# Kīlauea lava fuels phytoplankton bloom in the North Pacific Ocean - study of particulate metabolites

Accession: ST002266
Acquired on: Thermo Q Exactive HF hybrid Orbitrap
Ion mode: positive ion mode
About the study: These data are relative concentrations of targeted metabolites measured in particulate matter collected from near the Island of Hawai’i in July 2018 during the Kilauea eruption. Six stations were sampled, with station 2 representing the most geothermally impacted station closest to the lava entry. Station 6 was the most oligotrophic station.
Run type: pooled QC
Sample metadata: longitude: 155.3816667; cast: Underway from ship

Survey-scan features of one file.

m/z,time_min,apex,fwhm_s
152.0706,0.77,2.6e6,3
90.5264,0.77,1.1e6,287
155.0815,0.78,6.8e6,3
289.1396,0.78,1.3e6,4
158.1176,0.79,1.6e6,4
138.0550,0.79,1.2e7,4
161.0631,0.80,1.3e6,4
201.1235,0.81,3.3e6,3
157.0972,0.81,2.3e6,5
151.0615,0.82,3.1e6,5
142.9386,0.82,1.9e6,9
169.0721,0.82,1.4e6,5
329.1346,0.82,1.2e6,3
124.0415,0.83,1.4e6,4
95.0496,0.83,1.5e6,7
170.1176,0.84,2.6e6,3
212.1395,0.84,2.4e6,2
150.0775,0.86,5.2e6,2
111.0206,0.86,2.4e6,4
139.9879,0.86,1.5e6,4
154.9902,0.87,9.2e6,9
110.0204,0.87,7.3e6,4
172.9564,0.87,5.0e6,4
98.5125,0.87,4.5e6,4
99.5127,0.87,1.2e6,4
126.9722,0.87,1.0e6,4
113.9640,0.87,1.2e7,9
182.9852,0.87,6.5e6,4
131.9743,0.87,3.5e6,9
149.9404,0.87,1.6e6,3
153.0738,0.88,2.9e7,2
171.0843,0.88,2.5e7,2
246.0973,0.88,7.3e6,2
160.1332,0.88,5.3e6,3
112.0509,0.88,3.3e6,2
141.9586,0.88,2.8e6,3
154.0772,0.88,2.5e6,1
159.9692,0.88,2.5e6,3
172.0877,0.88,2.1e6,2
193.0893,0.88,1.7e7,2
166.0863,0.88,1.1e7,2
133.0990,0.88,4.5e6,2
204.1231,0.88,4.0e6,2
303.1551,0.88,3.9e6,2
131.0704,0.88,3.7e6,2
307.0833,0.88,1.2e6,1
347.1450,0.89,1.1e7,2
124.0395,0.89,6.3e6,2
271.1289,0.89,6.2e6,2
95.0496,0.89,2.3e6,10
189.0758,0.89,1.9e6,2
158.1176,0.89,1.7e6,2
180.0880,0.89,1.5e6,2
458.2179,0.89,1.4e6,2
469.2096,0.89,1.0e6,1
259.1289,0.89,1.6e7,2
329.1344,0.89,1.3e7,2
132.1020,0.89,7.8e6,2
182.0673,0.89,1.5e6,2
139.0502,0.89,1.5e6,2
522.2474,0.89,1.2e6,1
204.0787,0.89,1.1e6,2
130.0500,0.89,1.0e6,1
136.0618,0.90,2.5e7,2
214.0646,0.90,3.1e6,2
167.0229,0.90,1.7e6,2
221.0842,0.90,1.4e6,2
204.0656,0.90,1.0e6,2
227.0815,0.90,9.4e5,2
202.0325,0.91,1.5e6,2
174.0386,0.91,6.1e6,2
153.0537,0.91,9.9e5,2
152.0566,0.92,5.9e7,2
173.0785,0.92,5.6e6,2
169.0356,0.92,2.0e6,2
151.0965,0.92,9.7e5,2
285.1445,0.92,1.1e7,2
123.0554,0.94,2.9e6,2
416.1777,0.94,1.5e6,2
180.1018,0.97,1.3e7,2
182.0812,0.98,5.8e6,2
136.0757,0.98,1.7e6,2
165.0547,0.98,1.2e6,2
357.1657,0.99,7.2e6,3
120.0238,0.99,1.0e6,4
158.9614,1.00,2.2e6,165
171.9930,1.00,1.1e6,344
199.9880,1.00,1.1e6,188
303.8838,1.00,1.1e6,2
121.0399,1.01,1.4e6,2
260.1129,1.02,1.6e7,2
285.1445,1.02,1.1e6,2
120.0238,1.02,1.0e6,2
273.0891,1.02,5.2e6,3
268.1039,1.03,2.2e7,2
136.0618,1.03,2.8e6,2
217.1047,1.06,3.4e6,2
301.1395,1.06,3.3e6,3
195.1228,1.06,1.9e6,2
137.0458,1.07,2.6e7,2
168.0516,1.07,1.8e6,2
159.0278,1.07,1.1e6,2
164.0567,1.10,1.6e6,2
128.1311,1.11,1.3e6,1
174.1365,1.12,2.5e6,2
120.0238,1.12,1.1e6,6
166.0863,1.13,4.8e6,3
120.0810,1.13,3.6e6,3
285.1444,1.16,1.1e7,3
252.1091,1.17,9.4e5,3
157.0836,1.21,1.2e6,3
135.1017,1.21,1.2e6,3
137.0459,1.23,1.4e6,3
194.1176,1.28,1.5e6,32
120.0238,1.29,1.3e6,11
239.1490,1.31,1.5e6,2
100.0761,1.31,1.4e6,63
120.0238,1.32,1.2e6,3
152.0567,1.33,9.3e5,3
120.0238,1.37,1.2e6,2
120.0238,1.41,1.3e6,2
120.0238,1.49,1.3e6,4
231.1162,1.53,9.6e5,118
149.0234,1.53,9.4e5,65
214.0895,1.54,4.7e7,137
95.0496,1.54,3.7e6,140
216.0854,1.54,2.1e6,135
141.0005,1.54,1.6e6,133
215.0929,1.56,5.2e6,133
158.0270,1.56,2.4e6,135
196.0829,1.56,1.6e6,3
120.0238,1.62,1.4e6,5
114.0916,1.62,1.1e6,163
300.2017,1.63,1.1e6,3
120.0238,1.80,1.4e6,11
120.0238,1.82,1.4e6,32
191.0894,1.94,9.6e5,3
208.1160,1.94,9.5e5,3
188.0706,1.95,2.4e6,3
205.0972,1.95,2.2e6,3
149.0234,2.06,1.0e6,47
158.0029,2.07,1.2e6,86
344.2281,2.10,1.2e6,3
148.1057,2.36,6.8e7,3
165.1324,2.36,1.2e7,3
149.1092,2.36,7.1e6,3
166.1358,2.36,1.4e6,3
147.0996,2.37,5.2e6,4
120.0238,2.37,1.4e6,4
158.0029,2.39,1.3e6,70
178.1338,2.61,1.4e6,6
120.0238,2.62,1.4e6,90
158.0029,3.68,1.2e6,320
199.9880,4.06,1.0e6,3
199.9880,4.08,1.0e6,4
199.9879,4.14,1.0e6,1
199.9880,4.21,1.0e6,2
383.1531,4.26,3.7e6,3
199.9879,4.26,1.0e6,2
199.9880,4.28,1.0e6,2
199.9880,4.31,1.0e6,2
199.9879,4.34,1.1e6,3
199.9879,4.38,1.1e6,1
199.9879,4.41,1.1e6,3
199.9880,4.46,1.1e6,1
199.9880,4.50,1.1e6,5
95.0496,4.53,1.4e6,34
118.0654,4.53,3.8e6,463
199.9880,4.59,1.1e6,5
199.9880,4.68,1.1e6,3
199.9880,4.87,1.1e6,7
182.1082,4.95,1.0e6,4
181.1019,4.96,6.4e6,4
134.0903,4.96,1.5e6,4
135.0966,4.96,1.1e6,4
199.9879,5.17,1.2e6,89
111.0206,5.68,9.7e5,2
111.0206,5.91,1.1e6,5
111.0206,5.99,9.5e5,9
143.0396,6.37,3.0e6,479
97.9918,6.41,3.7e6,639
199.9879,6.44,1.1e6,2
200.1466,6.51,1.5e6,58
111.0206,6.52,9.9e5,9
199.9880,6.52,1.1e6,71
167.0128,6.60,1.0e7,609
111.0205,7.17,9.3e5,3
111.0206,7.29,1.0e6,4
111.0206,7.36,1.0e6,5
111.0206,7.43,1.1e6,2
111.0207,7.47,9.5e5,2
111.0206,7.51,1.1e6,3
246.2428,7.52,2.3e6,21
199.0295,7.53,9.5e5,352
111.0207,7.59,1.0e6,2
111.0206,7.76,1.2e6,12
188.0618,7.76,1.7e6,20
199.9879,7.80,1.0e6,6
111.0205,7.91,1.1e6,2
226.1802,7.97,1.0e6,3
